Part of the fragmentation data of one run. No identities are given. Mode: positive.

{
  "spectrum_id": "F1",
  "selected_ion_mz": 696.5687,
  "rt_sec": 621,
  "peak_list": [[158.0839, 19], [161.1367, 19], [175.1513, 18], [201.1677, 22], [215.1841, 18], [321.2625, 38], [339.2747, 47], [340.2761, 20], [414.3065, 100], [415.3087, 25]]
}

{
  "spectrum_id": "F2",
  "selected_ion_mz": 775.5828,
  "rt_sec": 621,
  "peak_list": [[277.2191, 1], [283.2664, 1], [284.2728, 1], [458.2722, 1], [714.5147, 1], [715.5173, 1], [771.5855, 1], [772.5899, 3], [773.6034, 1], [775.5828, 100]]
}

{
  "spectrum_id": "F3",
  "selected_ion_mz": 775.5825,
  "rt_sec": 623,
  "peak_list": [[283.2727, 1], [284.2739, 2], [355.0772, 1], [612.4659, 2], [714.5193, 1], [771.5902, 2], [772.5942, 5], [773.4612, 1], [773.5972, 2], [775.5819, 100]]
}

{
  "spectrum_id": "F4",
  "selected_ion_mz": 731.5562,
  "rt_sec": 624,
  "peak_list": [[419.2582, 1], [699.5029, 1], [728.5659, 2], [731.5548, 100]]
}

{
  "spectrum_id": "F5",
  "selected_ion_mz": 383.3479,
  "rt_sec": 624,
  "peak_list": [[121.0690, 5], [186.1154, 4], [187.1275, 65], [188.1304, 12], [200.1355, 4], [213.1423, 7], [316.1894, 5], [368.3310, 8], [369.3271, 4], [383.3496, 100]]
}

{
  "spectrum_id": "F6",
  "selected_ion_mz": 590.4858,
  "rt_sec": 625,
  "peak_list": [[348.2552, 7], [361.2395, 3], [587.4658, 8], [587.5610, 12], [588.4832, 4], [588.5148, 4], [588.5615, 4], [588.8687, 2], [590.4855, 100]]
}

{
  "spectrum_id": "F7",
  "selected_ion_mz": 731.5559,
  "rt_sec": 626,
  "peak_list": [[133.0889, 1], [277.2241, 1], [419.2592, 1], [493.3263, 1], [612.4688, 1], [727.5690, 1], [728.5652, 5], [729.4279, 1], [729.5648, 2], [731.5561, 100]]
}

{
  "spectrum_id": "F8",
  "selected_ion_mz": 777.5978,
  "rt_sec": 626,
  "peak_list": [[341.0221, 2], [355.0756, 4], [445.1185, 1], [612.4643, 3], [713.4621, 3], [714.4652, 2], [714.5204, 2], [715.5376, 2], [775.5834, 17], [777.5979, 100]]
}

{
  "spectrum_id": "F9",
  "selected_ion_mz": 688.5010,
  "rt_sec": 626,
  "peak_list": [[460.2882, 100], [461.2921, 42], [625.4025, 38], [685.4432, 69], [686.4055, 47]]
}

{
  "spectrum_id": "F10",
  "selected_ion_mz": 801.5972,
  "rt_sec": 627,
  "peak_list": [[310.2861, 2], [458.2692, 2], [460.2878, 2], [669.4250, 1], [740.5320, 28], [741.5347, 12], [742.5339, 4], [798.4049, 1], [798.4828, 2], [801.5978, 100]]
}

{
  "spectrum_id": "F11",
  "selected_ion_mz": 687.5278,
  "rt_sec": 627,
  "peak_list": [[460.2845, 1], [684.5233, 1], [685.4078, 1], [687.5276, 100]]
}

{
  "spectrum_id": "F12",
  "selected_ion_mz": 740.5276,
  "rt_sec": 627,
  "peak_list": [[419.2617, 6], [458.2736, 3], [460.2896, 17], [461.2915, 5], [679.5371, 3], [701.5157, 4], [736.5592, 3], [737.5617, 17], [738.5688, 6], [740.5322, 100]]
}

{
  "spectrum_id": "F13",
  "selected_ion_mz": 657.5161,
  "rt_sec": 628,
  "peak_list": [[135.1179, 4], [161.1347, 5], [309.2593, 6], [310.2643, 4], [337.2592, 7], [355.2719, 9], [357.2849, 20], [405.2656, 9], [655.4908, 4], [657.5159, 100]]
}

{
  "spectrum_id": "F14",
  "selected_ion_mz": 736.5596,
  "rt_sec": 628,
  "peak_list": [[419.2614, 18], [460.2881, 28], [674.4892, 5], [699.5049, 17], [700.5063, 8], [701.5166, 14], [702.5148, 4], [733.5718, 100], [734.5723, 60], [736.5605, 47]]
}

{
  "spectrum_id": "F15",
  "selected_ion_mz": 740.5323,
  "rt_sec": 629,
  "peak_list": [[419.2594, 11], [460.2883, 22], [461.2927, 5], [669.4306, 4], [679.5414, 5], [699.5068, 6], [701.5198, 7], [702.5246, 6], [737.5651, 5], [740.5319, 100]]
}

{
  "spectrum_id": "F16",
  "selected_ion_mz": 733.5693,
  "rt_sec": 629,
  "peak_list": [[419.2625, 4], [673.4913, 13], [674.4906, 5], [679.5318, 2], [699.5049, 17], [700.5085, 7], [701.5153, 6], [731.4428, 3], [731.5548, 9], [733.5714, 100]]
}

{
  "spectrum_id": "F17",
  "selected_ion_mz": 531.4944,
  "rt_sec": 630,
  "peak_list": [[121.0681, 5], [133.0865, 8], [147.0868, 4], [165.0929, 7], [209.1218, 4], [233.1946, 6], [277.2207, 7], [516.3757, 4], [529.4374, 4], [531.4963, 100]]
}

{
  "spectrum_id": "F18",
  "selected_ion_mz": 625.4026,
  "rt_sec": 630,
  "peak_list": [[393.9756, 3], [455.9954, 4], [476.0020, 4], [477.9964, 5], [540.0156, 11], [558.0288, 3], [622.0391, 100], [623.0417, 24], [625.4021, 95]]
}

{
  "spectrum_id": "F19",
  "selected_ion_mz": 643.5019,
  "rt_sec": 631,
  "peak_list": [[283.2626, 1], [416.3250, 1], [641.3713, 1], [643.5015, 100]]
}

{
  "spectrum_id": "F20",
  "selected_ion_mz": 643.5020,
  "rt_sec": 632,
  "peak_list": [[147.0827, 1], [163.1510, 1], [233.1908, 1], [277.2199, 1], [357.2901, 1], [405.2700, 2], [640.5131, 1], [641.3773, 1], [641.5449, 2], [643.5007, 100]]
}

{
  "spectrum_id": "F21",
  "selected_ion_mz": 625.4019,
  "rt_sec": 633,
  "peak_list": [[476.0020, 4], [477.9973, 5], [540.0155, 12], [558.0248, 5], [622.0383, 100], [623.0399, 25], [625.4024, 69]]
}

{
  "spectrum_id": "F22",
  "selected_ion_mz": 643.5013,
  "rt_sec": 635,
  "peak_list": [[355.0855, 2], [357.3016, 3], [358.2877, 3], [361.2442, 3], [405.2690, 10], [587.5053, 3], [640.5089, 9], [641.3771, 12], [641.5213, 7], [643.5002, 100]]
}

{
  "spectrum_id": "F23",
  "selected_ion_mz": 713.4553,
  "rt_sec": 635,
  "peak_list": [[109.1047, 1], [135.0828, 1], [449.3051, 1], [675.5175, 1], [711.1932, 1], [713.4570, 100]]
}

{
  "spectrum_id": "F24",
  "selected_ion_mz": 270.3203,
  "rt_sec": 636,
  "peak_list": [[186.2250, 40], [187.2297, 4], [254.2533, 8], [270.3195, 100]]
}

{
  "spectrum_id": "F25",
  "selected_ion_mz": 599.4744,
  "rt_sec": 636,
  "peak_list": [[361.2413, 1], [487.3418, 1], [597.3433, 3], [597.5214, 2], [599.4739, 100]]
}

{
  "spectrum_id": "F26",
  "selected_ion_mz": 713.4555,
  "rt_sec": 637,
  "peak_list": [[216.9221, 1], [587.5150, 1], [588.5129, 1], [675.4996, 1], [713.4551, 100]]
}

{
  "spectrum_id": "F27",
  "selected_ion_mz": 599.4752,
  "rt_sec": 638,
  "peak_list": [[331.2749, 3], [361.2430, 12], [362.2510, 5], [597.3467, 8], [597.5161, 9], [599.4736, 100]]
}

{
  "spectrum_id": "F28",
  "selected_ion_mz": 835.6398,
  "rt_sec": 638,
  "peak_list": [[158.9663, 2], [215.1457, 1], [361.2433, 1], [380.2532, 2], [409.2752, 2], [496.3378, 2], [496.8347, 2], [525.8719, 2], [757.4854, 1], [835.6384, 100]]
}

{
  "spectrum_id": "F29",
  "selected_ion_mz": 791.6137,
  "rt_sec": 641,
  "peak_list": [[187.0408, 2], [226.9571, 1], [537.3572, 1], [539.3528, 1], [587.4982, 2], [625.4027, 2], [713.4574, 2], [788.6199, 2], [789.6259, 1], [791.6136, 100]]
}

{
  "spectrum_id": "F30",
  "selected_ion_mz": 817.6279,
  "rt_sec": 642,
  "peak_list": [[233.1954, 1], [702.5128, 1], [703.5153, 1], [760.5582, 3], [761.5691, 1], [815.6245, 1], [817.6279, 100]]
}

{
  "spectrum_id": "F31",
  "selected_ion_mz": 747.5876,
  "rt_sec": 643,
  "peak_list": [[89.0591, 1], [165.0919, 1], [233.1916, 1], [277.2283, 1], [319.2372, 1], [493.3212, 3], [494.3194, 1], [669.4272, 2], [747.5856, 100]]
}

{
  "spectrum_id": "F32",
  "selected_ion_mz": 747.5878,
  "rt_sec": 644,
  "peak_list": [[165.0944, 1], [319.2280, 1], [463.3628, 1], [493.3213, 3], [669.4253, 1], [676.4994, 1], [701.5122, 3], [702.5396, 1], [745.6225, 2], [747.5867, 100]]
}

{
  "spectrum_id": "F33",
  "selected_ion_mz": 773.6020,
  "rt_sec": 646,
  "peak_list": [[355.0706, 1], [493.3234, 2], [675.4869, 1], [701.5187, 1], [702.5192, 4], [703.5176, 2], [713.4550, 1], [714.4630, 1], [735.4609, 2], [773.6013, 100]]
}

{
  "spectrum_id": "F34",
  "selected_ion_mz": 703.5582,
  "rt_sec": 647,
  "peak_list": [[341.0192, 1], [355.0757, 1], [356.0768, 1], [417.2467, 1], [419.2592, 4], [420.2658, 1], [449.2956, 4], [450.2996, 1], [701.5205, 11], [703.5591, 100]]
}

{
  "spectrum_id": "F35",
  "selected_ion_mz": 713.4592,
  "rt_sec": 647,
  "peak_list": [[80.9501, 4], [414.3086, 6], [415.3125, 2], [419.2634, 4], [653.5202, 6], [654.5287, 2], [675.5021, 20], [676.5074, 9], [677.5085, 2], [713.4551, 100]]
}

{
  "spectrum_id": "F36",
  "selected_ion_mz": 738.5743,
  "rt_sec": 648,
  "peak_list": [[80.9484, 12], [419.2609, 20], [675.5023, 38], [676.5087, 33], [677.5079, 10], [679.5352, 25], [680.5343, 11], [701.5198, 98], [702.5225, 44], [738.5765, 100]]
}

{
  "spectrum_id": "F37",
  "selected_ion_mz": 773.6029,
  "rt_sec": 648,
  "peak_list": [[653.5238, 2], [675.5018, 5], [676.5124, 5], [701.5236, 4], [702.5256, 26], [703.5235, 7], [713.4539, 3], [734.4678, 3], [735.4532, 3], [773.5995, 100]]
}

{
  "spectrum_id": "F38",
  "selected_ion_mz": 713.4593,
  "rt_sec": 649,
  "peak_list": [[80.9496, 2], [414.3099, 2], [419.2586, 2], [420.2645, 1], [653.5267, 4], [654.5289, 3], [675.5024, 19], [676.5069, 9], [677.5111, 3], [713.4549, 100]]
}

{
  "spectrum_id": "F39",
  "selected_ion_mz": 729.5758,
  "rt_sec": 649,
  "peak_list": [[419.2623, 1], [449.2941, 4], [450.2924, 1], [669.4203, 1], [675.5009, 6], [685.4462, 10], [686.4473, 6], [687.4521, 1], [727.5507, 1], [729.5756, 100]]
}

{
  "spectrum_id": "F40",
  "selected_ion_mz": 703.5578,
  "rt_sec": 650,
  "peak_list": [[267.0003, 3], [277.2230, 3], [299.0643, 3], [355.0801, 4], [419.2571, 22], [420.2618, 4], [449.2964, 5], [699.9820, 2], [701.5204, 59], [703.5586, 100]]
}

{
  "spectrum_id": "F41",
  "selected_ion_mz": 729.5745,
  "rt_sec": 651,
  "peak_list": [[685.4454, 100], [686.4494, 61], [687.4520, 15], [688.4551, 3], [729.5767, 21]]
}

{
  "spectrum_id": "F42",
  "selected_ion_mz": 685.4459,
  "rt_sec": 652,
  "peak_list": [[685.4459, 100], [685.5485, 2]]
}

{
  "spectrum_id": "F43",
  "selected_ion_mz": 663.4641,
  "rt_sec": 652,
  "peak_list": [[439.2111, 39], [495.2743, 100], [496.2767, 39], [551.3364, 68], [552.3411, 28], [607.3976, 42], [608.4042, 19], [660.5335, 45], [661.5399, 14], [663.4642, 15]]
}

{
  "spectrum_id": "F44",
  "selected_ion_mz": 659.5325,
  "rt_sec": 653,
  "peak_list": [[405.2696, 10], [439.2092, 13], [440.2165, 4], [495.2724, 54], [496.2730, 8], [551.3380, 35], [552.3445, 8], [607.4016, 21], [608.4052, 6], [659.5317, 100]]
}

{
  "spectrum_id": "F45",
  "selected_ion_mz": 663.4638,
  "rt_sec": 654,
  "peak_list": [[439.2088, 45], [440.2165, 13], [495.2726, 100], [496.2777, 35], [551.3370, 77], [552.3402, 28], [607.4047, 36], [608.4072, 19], [660.5358, 33], [663.4637, 18]]
}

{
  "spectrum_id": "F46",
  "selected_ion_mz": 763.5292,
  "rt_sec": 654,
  "peak_list": [[101.0732, 100], [102.0752, 5], [419.2632, 5], [701.5210, 15], [702.5233, 14], [703.5233, 5], [759.5875, 6], [760.4919, 5], [760.5906, 22], [761.6004, 37]]
}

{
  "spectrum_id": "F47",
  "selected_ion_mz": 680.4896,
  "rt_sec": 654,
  "peak_list": [[405.2716, 19], [439.2065, 17], [495.2733, 100], [496.2784, 32], [551.3360, 88], [552.3400, 32], [607.3967, 47], [608.4055, 37], [663.4612, 45], [664.4624, 13]]
}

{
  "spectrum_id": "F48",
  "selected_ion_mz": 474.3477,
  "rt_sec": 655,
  "peak_list": [[80.9500, 2], [208.0456, 11], [209.0545, 6], [471.3262, 2], [472.3391, 4], [474.3460, 100]]
}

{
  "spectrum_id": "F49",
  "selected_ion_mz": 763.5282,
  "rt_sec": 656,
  "peak_list": [[101.0724, 100], [102.0772, 6], [419.2584, 27], [625.3821, 5], [701.5209, 10], [702.5263, 10], [703.5332, 8], [760.5905, 22], [761.4936, 8], [761.6034, 21]]
}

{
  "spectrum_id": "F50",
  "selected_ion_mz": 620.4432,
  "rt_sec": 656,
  "peak_list": [[133.0878, 18], [393.9752, 24], [415.9780, 16], [456.0023, 16], [475.9994, 24], [477.9969, 36], [540.0148, 100], [541.0167, 13], [558.0218, 28], [617.5073, 13]]
}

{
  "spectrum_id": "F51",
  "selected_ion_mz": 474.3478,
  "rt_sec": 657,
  "peak_list": [[208.0460, 14], [209.0527, 4], [210.0626, 1], [471.3366, 3], [474.3478, 100]]
}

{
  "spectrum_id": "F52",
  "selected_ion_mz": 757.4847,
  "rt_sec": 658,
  "peak_list": [[419.2694, 2], [701.5146, 1], [757.4799, 100]]
}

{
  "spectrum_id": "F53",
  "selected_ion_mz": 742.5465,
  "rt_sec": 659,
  "peak_list": [[419.2570, 1], [458.2564, 1], [460.2881, 21], [461.2906, 5], [462.2953, 1], [671.6226, 1], [681.5240, 1], [742.5463, 100]]
}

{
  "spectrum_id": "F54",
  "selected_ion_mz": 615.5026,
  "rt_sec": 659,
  "peak_list": [[177.1161, 4], [277.2238, 4], [361.2413, 13], [362.2475, 3], [363.2448, 3], [615.5050, 100]]
}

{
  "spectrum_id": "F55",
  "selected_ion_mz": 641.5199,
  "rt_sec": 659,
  "peak_list": [[361.1993, 1], [361.2447, 10], [576.5419, 1], [581.3798, 2], [638.5308, 2], [639.4152, 2], [641.5200, 100]]
}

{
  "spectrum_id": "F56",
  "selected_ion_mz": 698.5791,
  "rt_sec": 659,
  "peak_list": [[149.1351, 6], [241.1987, 6], [245.1926, 6], [323.2775, 34], [324.2838, 13], [341.2903, 57], [342.2906, 16], [416.3222, 100], [417.3232, 30], [695.5466, 9]]
}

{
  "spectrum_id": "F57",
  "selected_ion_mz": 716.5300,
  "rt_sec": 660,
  "peak_list": [[460.2868, 23], [461.2884, 6], [713.4547, 49], [714.4582, 24], [716.5296, 100]]
}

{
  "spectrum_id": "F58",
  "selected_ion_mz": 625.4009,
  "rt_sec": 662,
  "peak_list": [[264.2736, 2], [393.9764, 2], [455.9942, 2], [477.9986, 2], [540.0137, 6], [541.0204, 2], [558.0268, 2], [622.0368, 50], [623.0396, 12], [625.4009, 100]]
}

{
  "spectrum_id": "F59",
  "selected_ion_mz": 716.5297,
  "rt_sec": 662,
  "peak_list": [[460.2891, 22], [461.2894, 6], [713.4544, 59], [714.4591, 28], [716.5300, 100]]
}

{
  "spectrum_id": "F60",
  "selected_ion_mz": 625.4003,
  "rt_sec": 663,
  "peak_list": [[264.2726, 2], [393.9813, 2], [477.9965, 3], [540.0106, 5], [558.0240, 1], [622.0372, 44], [623.0380, 11], [625.4005, 100]]
}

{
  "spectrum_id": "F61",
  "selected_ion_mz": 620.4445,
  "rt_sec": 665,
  "peak_list": [[264.2726, 19], [277.2220, 16], [393.9779, 23], [413.9847, 20], [455.9948, 34], [476.0001, 28], [477.9958, 36], [540.0129, 100], [541.0142, 19], [558.0261, 44]]
}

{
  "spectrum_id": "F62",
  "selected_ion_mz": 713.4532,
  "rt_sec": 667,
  "peak_list": [[460.2876, 4], [461.2838, 1], [644.6082, 1], [710.1639, 1], [711.1689, 1], [711.5842, 1], [713.4523, 100]]
}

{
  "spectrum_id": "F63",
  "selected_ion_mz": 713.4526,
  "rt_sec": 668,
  "peak_list": [[226.9568, 1], [460.2867, 2], [461.2841, 1], [644.6127, 1], [710.4852, 1], [711.5807, 1], [713.4531, 100]]
}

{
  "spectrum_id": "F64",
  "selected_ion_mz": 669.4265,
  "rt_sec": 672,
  "peak_list": [[226.9563, 1], [667.4691, 1], [667.5569, 1], [669.4264, 100]]
}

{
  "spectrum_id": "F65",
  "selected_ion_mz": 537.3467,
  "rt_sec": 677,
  "peak_list": [[281.2988, 9], [282.2832, 54], [283.2869, 10], [299.3083, 12], [300.3133, 2], [537.3465, 100]]
}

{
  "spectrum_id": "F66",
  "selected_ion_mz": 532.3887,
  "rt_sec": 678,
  "peak_list": [[158.9642, 3], [233.1972, 4], [281.2977, 18], [282.2823, 100], [299.3102, 17]]
}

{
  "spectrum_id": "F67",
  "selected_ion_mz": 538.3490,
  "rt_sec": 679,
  "peak_list": [[281.2992, 18], [282.2833, 100], [283.2863, 23], [299.3097, 20], [300.3131, 4], [538.3497, 31]]
}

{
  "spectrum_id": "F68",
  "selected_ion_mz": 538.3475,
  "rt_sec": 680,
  "peak_list": [[281.2986, 16], [282.2826, 100], [283.2853, 18], [299.3086, 20], [300.3147, 3], [538.3478, 41]]
}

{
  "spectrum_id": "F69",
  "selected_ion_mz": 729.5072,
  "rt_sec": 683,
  "peak_list": [[460.2851, 8], [569.5361, 9], [669.4296, 9], [670.4393, 8], [685.4461, 28], [686.4487, 12], [726.5020, 14], [727.0112, 16], [727.5066, 16], [729.5092, 100]]
}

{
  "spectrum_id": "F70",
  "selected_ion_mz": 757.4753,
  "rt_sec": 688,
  "peak_list": [[419.2567, 2], [703.5319, 12], [704.5392, 3], [757.4780, 100]]
}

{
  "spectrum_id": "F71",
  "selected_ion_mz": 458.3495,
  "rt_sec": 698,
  "peak_list": [[90.9774, 2], [123.1040, 2], [158.9678, 2], [254.9870, 2], [443.3285, 2], [458.3477, 100]]
}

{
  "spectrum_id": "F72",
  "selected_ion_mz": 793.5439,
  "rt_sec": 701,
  "peak_list": [[669.4244, 9], [713.4459, 25], [714.4445, 13], [773.2785, 5], [793.5449, 100]]
}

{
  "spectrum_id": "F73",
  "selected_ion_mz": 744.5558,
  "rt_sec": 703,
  "peak_list": [[226.9539, 1], [460.2823, 16], [461.2841, 6], [462.2914, 1], [669.4137, 1], [744.5553, 100]]
}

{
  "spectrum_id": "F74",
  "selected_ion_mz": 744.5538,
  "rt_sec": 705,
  "peak_list": [[460.2807, 18], [461.2907, 6], [507.0105, 1], [744.5547, 100]]
}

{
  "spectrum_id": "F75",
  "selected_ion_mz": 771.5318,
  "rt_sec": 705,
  "peak_list": [[277.2193, 9], [407.1998, 6], [451.2226, 5], [537.3391, 5], [625.3965, 4], [713.4516, 6], [771.5305, 100]]
}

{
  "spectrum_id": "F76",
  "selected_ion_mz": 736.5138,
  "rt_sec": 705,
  "peak_list": [[581.3588, 4], [625.3962, 9], [669.4243, 15], [670.4210, 5], [671.4531, 3], [736.5137, 100]]
}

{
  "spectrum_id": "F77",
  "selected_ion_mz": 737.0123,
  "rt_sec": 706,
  "peak_list": [[133.0874, 3], [165.0938, 7], [226.9532, 10], [277.2120, 4], [625.3874, 6], [669.4219, 11], [670.4289, 5], [713.4499, 3], [737.0114, 100]]
}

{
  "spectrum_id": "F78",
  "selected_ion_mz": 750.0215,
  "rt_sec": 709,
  "peak_list": [[165.0912, 16], [226.9551, 7], [277.2186, 9], [581.3693, 8], [669.4178, 12], [713.4464, 7], [714.4515, 7], [746.5634, 13], [747.6100, 6], [750.0213, 100]]
}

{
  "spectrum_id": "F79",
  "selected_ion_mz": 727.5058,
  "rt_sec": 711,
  "peak_list": [[233.1866, 5], [537.3380, 7], [581.3889, 5], [625.3991, 5], [669.4165, 3], [685.4360, 10], [686.4415, 5], [727.5086, 100]]
}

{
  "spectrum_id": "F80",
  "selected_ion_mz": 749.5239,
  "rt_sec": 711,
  "peak_list": [[165.0910, 19], [226.9505, 7], [669.4264, 14], [670.4221, 10], [709.3811, 100], [710.3854, 61], [711.3885, 54], [712.3762, 15], [746.5534, 9], [749.5179, 92]]
}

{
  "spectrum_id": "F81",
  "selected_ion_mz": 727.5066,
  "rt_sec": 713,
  "peak_list": [[216.9226, 7], [226.9494, 7], [233.1893, 7], [297.2377, 5], [669.4290, 5], [685.4391, 27], [686.4421, 15], [687.4464, 5], [725.5745, 6], [727.5060, 100]]
}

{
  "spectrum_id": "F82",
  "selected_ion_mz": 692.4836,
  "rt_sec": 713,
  "peak_list": [[581.3743, 5], [625.3919, 27], [626.3970, 8], [670.4146, 4], [692.4857, 100]]
}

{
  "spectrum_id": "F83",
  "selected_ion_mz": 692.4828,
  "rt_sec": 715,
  "peak_list": [[149.0952, 5], [321.2452, 9], [493.3175, 6], [581.3622, 7], [625.3978, 16], [692.4832, 100]]
}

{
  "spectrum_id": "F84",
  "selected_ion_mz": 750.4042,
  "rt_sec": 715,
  "peak_list": [[165.0913, 12], [669.4195, 6], [670.4186, 4], [709.3811, 100], [710.3836, 33], [711.3851, 45], [712.3799, 16]]
}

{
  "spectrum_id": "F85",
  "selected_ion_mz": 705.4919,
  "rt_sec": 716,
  "peak_list": [[133.0868, 6], [233.1956, 9], [277.2162, 7], [345.1628, 9], [355.0720, 6], [581.3690, 7], [625.4016, 6], [626.3901, 6], [703.4873, 5], [705.4925, 100]]
}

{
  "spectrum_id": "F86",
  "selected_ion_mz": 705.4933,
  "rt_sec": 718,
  "peak_list": [[133.0850, 6], [149.0965, 7], [165.0893, 10], [223.0620, 6], [226.9506, 7], [277.2195, 7], [355.0648, 7], [357.0832, 5], [625.3932, 15], [705.4927, 100]]
}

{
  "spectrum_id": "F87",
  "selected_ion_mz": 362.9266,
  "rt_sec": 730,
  "peak_list": [[90.9772, 23], [158.9645, 26], [226.9504, 24], [361.1461, 5], [361.2355, 100]]
}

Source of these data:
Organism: Homo sapiens
Mass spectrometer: maXis
Preparation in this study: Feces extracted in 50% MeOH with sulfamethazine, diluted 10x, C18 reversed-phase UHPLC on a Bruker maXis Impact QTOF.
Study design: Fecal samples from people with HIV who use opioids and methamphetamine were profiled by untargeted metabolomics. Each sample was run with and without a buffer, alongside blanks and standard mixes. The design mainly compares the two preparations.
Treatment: with buffer
Material: feces
Method: C18 RP-UHPLC, Bruker maXis Impact
Extract: 50% methanol
Clinical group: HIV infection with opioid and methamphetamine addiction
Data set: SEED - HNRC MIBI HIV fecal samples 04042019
